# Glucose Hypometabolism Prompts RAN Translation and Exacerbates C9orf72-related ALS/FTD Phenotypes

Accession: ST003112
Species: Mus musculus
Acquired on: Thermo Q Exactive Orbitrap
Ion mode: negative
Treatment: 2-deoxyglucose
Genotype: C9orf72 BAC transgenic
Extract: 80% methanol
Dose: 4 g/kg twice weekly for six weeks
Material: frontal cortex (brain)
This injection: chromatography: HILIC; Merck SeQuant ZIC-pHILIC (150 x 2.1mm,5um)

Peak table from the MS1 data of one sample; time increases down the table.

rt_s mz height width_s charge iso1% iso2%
650 389.985 3.9e4 16 - - -
650 215.056 3.4e4 10 - - -
650 235.996 2.7e4 7 - - -
652 372.970 1.1e5 36 - - -
652 313.004 1.1e5 16 - - -
652 586.178 1.1e5 7 - - -
652 171.831 8.3e4 11 - - -
652 320.092 6.0e4 8 - - -
652 183.006 4.0e4 13 - - -
652 112.015 3.6e4 38 - - -
652 371.974 3.3e4 29 - - -
652 169.062 2.8e4 24 - - -
652 170.082 2.7e4 23 - - -
653 502.010 1.1e5 10 - - -
653 78.959 5.1e4 8 - - -
653 243.027 5.0e4 7 - - -
653 135.895 3.5e4 10 - - -
653 96.995 2.8e4 11 - - -
654 381.031 2.7e5 18 - - -
654 384.060 2.0e5 14 - - -
654 382.032 1.9e5 10 1 14 30
654 471.070 1.4e5 11 - - -
654 520.020 5.8e4 10 - - -
654 293.997 5.5e4 20 - - -
654 166.051 4.2e4 56 - - -
654 384.049 3.9e4 22 - - -
654 281.015 3.8e4 22 - - -
654 138.056 3.6e4 26 - - -
655 536.067 3.4e5 8 1 19 -
655 305.045 2.7e5 24 - - -
655 404.014 2.5e5 12 1 10 30
655 401.057 2.2e5 20 - - -
655 286.060 1.3e5 13 - - -
655 379.015 9.4e4 13 - - -
655 556.092 7.7e4 10 - - -
655 565.097 7.1e4 8 - - -
655 715.100 7.0e4 8 - - -
655 748.164 4.4e4 5 - - -
655 898.165 3.4e4 7 - - -
655 403.098 3.1e4 5 - - -
655 151.026 3.0e4 11 - - -
655 216.099 2.9e4 5 - - -
655 129.092 2.6e4 24 - - -
655 182.045 2.5e4 18 - - -
655 168.066 2.4e4 17 - - -
656 876.184 1.2e5 10 - - -
656 78.959 8.5e4 11 - - -
656 401.101 7.4e4 8 - - -
656 86.516 7.3e4 11 - - -
656 587.080 6.1e4 10 - - -
656 444.033 4.4e4 10 - - -
656 78.957 2.9e4 11 - - -
658 116.972 1.7e5 25 - - -
658 520.071 6.4e4 10 - - -
658 299.024 6.3e4 14 - - -
658 425.981 2.9e4 6 - - -
658 134.025 2.6e4 10 - - -
658 281.027 2.6e4 6 - - -
658 161.035 2.2e4 18 - - -
659 383.046 3.1e5 22 - - -
659 249.055 1.9e5 12 1 16 -
659 122.985 8.2e4 13 - - -
659 425.146 7.7e4 8 - - -
659 712.187 6.1e4 8 - - -
659 402.060 3.9e4 7 - - -
659 427.979 3.2e4 8 - - -
659 117.075 3.2e4 13 - - -
659 129.030 2.9e4 17 - - -
659 119.000 2.7e4 16 - - -
659 290.954 2.3e4 11 - - -
660 271.960 2.7e5 12 1 11 -
660 269.962 2.6e5 13 - - -
660 78.919 2.6e5 8 - - -
660 178.815 1.0e5 10 - - -
660 268.930 9.0e4 11 - - -
660 228.064 8.5e4 12 - - -
660 222.765 5.8e4 6 - - -
660 196.054 4.8e4 11 - - -
660 321.046 3.4e4 17 - - -
660 324.083 2.7e4 19 - - -
660 194.906 2.4e4 7 - - -
660 272.959 2.4e4 6 - - -
660 176.035 2.3e4 6 - - -
661 80.917 2.5e5 12 - - -
661 230.114 1.0e5 10 - - -
661 140.919 1.0e5 8 - - -
661 154.027 9.5e4 14 - - -
661 428.058 9.4e4 11 - - -
661 142.917 8.5e4 11 - - -
661 176.817 7.2e4 7 - - -
661 294.028 5.7e4 19 - - -
661 149.024 4.8e4 50 - - -
661 180.813 4.6e4 10 - - -
661 86.025 3.0e4 20 - - -
661 377.002 2.9e4 13 - - -
661 264.054 2.6e4 7 - - -
661 140.046 2.4e4 12 - - -
661 243.077 2.4e4 8 - - -
661 72.573 2.0e4 5 - - -
662 254.882 1.6e5 18 - - -
662 252.884 1.6e5 10 - - -
662 334.126 1.3e5 13 - - -
662 836.204 6.6e4 7 - - -
662 217.083 4.2e4 12 - - -
662 245.078 3.9e4 11 - - -
662 120.012 3.1e4 18 - - -
662 256.236 3.0e4 17 - - -
662 167.046 2.5e4 19 - - -
664 489.142 3.1e5 12 1 18 -
664 230.067 2.8e5 11 1 9 -
664 675.121 5.8e4 12 - - -
664 250.145 5.2e4 52 - - -
664 364.035 3.4e4 5 - - -
664 216.780 2.5e4 5 - - -
665 170.833 1.0e5 8 - - -
665 89.028 6.2e4 11 - - -
665 185.082 5.3e4 52 - - -
665 87.020 4.6e4 49 - - -
665 332.045 4.4e4 10 - - -
665 119.039 4.1e4 32 - - -
665 244.059 4.0e4 7 - - -
665 516.113 3.9e4 10 - - -
665 213.026 3.4e4 23 - - -
665 150.056 3.3e4 23 - - -
665 268.086 3.3e4 10 - - -
665 152.071 3.0e4 19 - - -
665 312.937 2.9e4 11 - - -
665 511.124 2.8e4 6 - - -
665 137.003 2.5e4 16 - - -
665 135.020 2.3e4 7 - - -
665 818.208 2.0e4 6 - - -
666 496.088 1.8e5 10 - - -
666 143.046 5.0e4 10 - - -
666 193.014 4.9e4 32 - - -
666 256.991 3.9e4 14 - - -
666 286.911 3.8e4 6 - - -
666 89.047 3.7e4 23 - - -
666 257.175 3.4e4 16 - - -
666 391.021 3.4e4 12 - - -
666 173.957 2.9e4 11 - - -
666 178.051 2.5e4 10 - - -
667 272.089 2.9e5 12 1 16 -
667 498.103 2.0e5 10 1 22 -
667 76.521 1.8e5 11 - - -
667 270.101 1.6e5 25 - - -
667 796.226 1.5e5 8 1 29 -
667 431.091 1.5e5 18 - - -
667 920.243 5.9e4 7 - - -
667 344.032 4.7e4 10 - - -
667 318.076 3.4e4 8 - - -
667 135.050 2.6e4 13 - - -
667 185.045 2.5e4 12 - - -
668 143.108 1.5e5 152 - - -
668 288.066 1.3e5 12 - - -
668 125.900 1.0e5 14 - - -
668 333.048 8.5e4 13 - - -
668 636.144 7.1e4 13 - - -
668 324.093 5.8e4 5 - - -
668 367.989 5.4e4 8 - - -
668 234.033 4.8e4 33 - - -
668 356.059 4.7e4 7 - - -
668 254.078 4.3e4 10 - - -
668 215.993 4.3e4 18 - - -
668 347.025 4.1e4 14 - - -
668 166.054 4.0e4 11 - - -
668 657.124 3.7e4 10 - - -
668 99.045 3.2e4 19 - - -
668 255.018 2.8e4 8 - - -
668 153.055 2.6e4 17 - - -
670 175.061 6.4e4 8 - - -
670 212.998 4.8e4 7 - - -
670 158.910 4.5e4 19 - - -
670 150.002 4.4e4 14 - - -
670 132.982 3.9e4 13 - - -
670 119.025 3.5e4 44 - - -
670 125.044 3.2e4 28 - - -
670 239.140 2.8e4 14 - - -
670 291.028 2.7e4 13 - - -
670 185.056 2.5e4 14 - - -
671 211.001 2.1e5 13 - - -
671 481.100 1.2e5 11 - - -
671 155.035 3.7e4 25 - - -
671 651.115 3.2e4 8 - - -
671 382.135 3.0e4 7 - - -
671 126.056 2.9e4 8 - - -
671 942.224 2.5e4 7 - - -
672 635.142 2.6e5 14 - - -
672 122.025 2.1e5 21 - - -
672 368.065 1.1e5 8 - - -
672 301.033 5.1e4 8 - - -
673 475.111 1.2e5 7 - - -
673 371.082 1.0e5 7 - - -
673 280.103 7.1e4 8 - - -
673 94.030 6.3e4 59 - - -
673 103.004 4.0e4 6 - - -
674 356.975 2.2e5 8 - - -
674 329.111 1.7e5 9 - - -
674 522.087 9.6e4 13 - - -
674 490.094 8.0e4 6 - - -
674 497.093 5.9e4 4 - - -
